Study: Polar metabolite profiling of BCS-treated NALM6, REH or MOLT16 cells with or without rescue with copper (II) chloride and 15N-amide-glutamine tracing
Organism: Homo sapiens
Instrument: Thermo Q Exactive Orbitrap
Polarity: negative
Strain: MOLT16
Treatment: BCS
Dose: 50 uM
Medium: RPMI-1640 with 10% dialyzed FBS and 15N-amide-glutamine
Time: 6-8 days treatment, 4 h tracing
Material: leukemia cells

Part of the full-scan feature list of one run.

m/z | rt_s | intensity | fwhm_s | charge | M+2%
118.053 | 631 | 1.6e5 | 6 | - | -
244.971 | 631 | 1.5e5 | 9 | - | -
168.014 | 631 | 1.3e5 | 7 | - | -
421.025 | 632 | 7.3e5 | 6 | - | -
341.073 | 632 | 5.7e5 | 6 | - | -
229.013 | 632 | 3.4e5 | 8 | - | -
127.005 | 633 | 1.5e6 | 9 | - | -
426.023 | 633 | 8.3e5 | 3 | - | -
166.016 | 633 | 4.3e5 | 15 | - | -
137.037 | 633 | 2.5e5 | 7 | - | -
261.110 | 633 | 2.2e5 | 7 | - | -
359.011 | 633 | 1.6e5 | 6 | - | -
437.019 | 634 | 1.7e6 | 7 | 1 | 3
227.962 | 634 | 4.2e5 | 8 | - | -
453.994 | 634 | 4.1e5 | 7 | - | -
154.982 | 634 | 3.1e5 | 9 | - | -
452.994 | 634 | 2.3e5 | 9 | - | -
142.016 | 634 | 1.6e5 | 7 | - | -
111.022 | 634 | 1.4e5 | 19 | - | -
460.005 | 634 | 1.4e5 | 7 | - | -
277.057 | 635 | 5.6e5 | 16 | 1 | -
335.074 | 635 | 1.7e5 | 7 | - | -
201.005 | 635 | 1.1e6 | 15 | - | -
366.068 | 635 | 2.9e5 | 19 | 1 | -
91.022 | 635 | 2.7e5 | 12 | - | -
310.989 | 635 | 2.5e5 | 14 | - | -
191.012 | 635 | 2.4e5 | 12 | - | -
467.045 | 635 | 1.9e5 | 10 | - | -
602.988 | 635 | 1.7e5 | 20 | 1 | -
147.078 | 635 | 1.6e5 | 12 | - | -
129.060 | 635 | 1.6e5 | 9 | - | -
208.047 | 635 | 1.5e5 | 12 | - | -
213.002 | 635 | 1.5e5 | 12 | - | -
232.047 | 635 | 1.5e5 | 11 | - | -
102.028 | 635 | 1.4e5 | 12 | - | -
80.965 | 637 | 1.2e6 | 13 | - | -
103.004 | 637 | 1.2e6 | 7 | - | -
76.970 | 637 | 8.3e5 | 12 | - | -
106.997 | 637 | 7.9e5 | 6 | - | -
88.988 | 637 | 6.4e5 | 12 | - | -
95.980 | 637 | 6.3e5 | 12 | - | -
76.012 | 637 | 6.0e5 | 6 | - | -
119.000 | 637 | 5.9e5 | 18 | - | -
96.978 | 637 | 5.3e5 | 12 | - | -
116.985 | 637 | 4.8e5 | 9 | - | -
218.031 | 637 | 4.6e5 | 9 | - | -
205.000 | 637 | 3.4e5 | 13 | - | -
303.056 | 637 | 2.8e5 | 18 | - | -
77.013 | 637 | 2.6e5 | 6 | - | -
147.038 | 637 | 2.5e5 | 9 | - | -
86.025 | 637 | 1.8e5 | 12 | - | -
238.979 | 637 | 1.7e5 | 2 | - | -
84.009 | 637 | 1.4e5 | 6 | - | -
98.025 | 638 | 2.9e5 | 12 | - | -
382.063 | 640 | 5.3e5 | 3 | 1 | -
320.063 | 640 | 4.0e5 | 18 | - | -
363.068 | 640 | 3.9e5 | 3 | 1 | -
364.052 | 640 | 2.9e5 | 3 | - | -
338.073 | 640 | 2.6e5 | 3 | - | -
175.034 | 640 | 2.4e5 | 7 | - | -
292.068 | 640 | 2.0e5 | 3 | - | -
291.083 | 640 | 1.9e5 | 3 | - | -
175.018 | 640 | 1.9e5 | 4 | - | -
135.058 | 640 | 1.7e5 | 12 | - | -
362.084 | 640 | 1.6e5 | 3 | - | -
319.078 | 640 | 1.6e5 | 4 | - | -
601.070 | 640 | 1.5e5 | 3 | - | -
381.079 | 640 | 1.4e5 | 3 | - | -
367.052 | 641 | 1.4e6 | 13 | - | -
127.005 | 641 | 1.2e6 | 50 | - | -
259.023 | 641 | 6.6e5 | 15 | 1 | -
323.062 | 641 | 6.2e5 | 19 | - | -
333.060 | 641 | 4.0e5 | 9 | - | -
305.052 | 641 | 3.9e5 | 18 | 1 | -
351.094 | 641 | 2.7e5 | 9 | 1 | -
293.052 | 641 | 2.2e5 | 9 | - | -
81.046 | 641 | 2.0e5 | 12 | - | -
98.967 | 641 | 1.8e5 | 12 | - | -
100.986 | 641 | 1.7e5 | 12 | - | -
335.976 | 641 | 1.7e5 | 9 | - | -
191.031 | 641 | 1.4e5 | 12 | - | -
99.020 | 641 | 1.3e5 | 12 | - | -
385.027 | 643 | 1.4e5 | 6 | - | -
185.988 | 644 | 1.8e5 | 33 | - | -
382.064 | 644 | 1.5e5 | 6 | - | -
197.978 | 644 | 1.3e5 | 9 | - | -
394.032 | 646 | 1.1e6 | 11 | - | -
378.021 | 646 | 5.3e5 | 12 | 1 | -
360.026 | 646 | 2.5e5 | 12 | - | -
381.982 | 646 | 2.1e5 | 26 | - | -
391.015 | 646 | 1.9e5 | 15 | - | -
387.043 | 646 | 2.9e5 | 6 | - | -
203.002 | 646 | 2.3e5 | 12 | - | -
125.026 | 646 | 2.2e5 | 12 | - | -
181.062 | 646 | 1.8e5 | 15 | - | -
170.011 | 646 | 1.3e5 | 27 | - | -
161.047 | 647 | 9.1e5 | 10 | - | -
333.028 | 649 | 5.2e5 | 10 | - | -
321.028 | 649 | 1.4e5 | 15 | - | -
445.054 | 649 | 1.1e6 | 5 | - | -
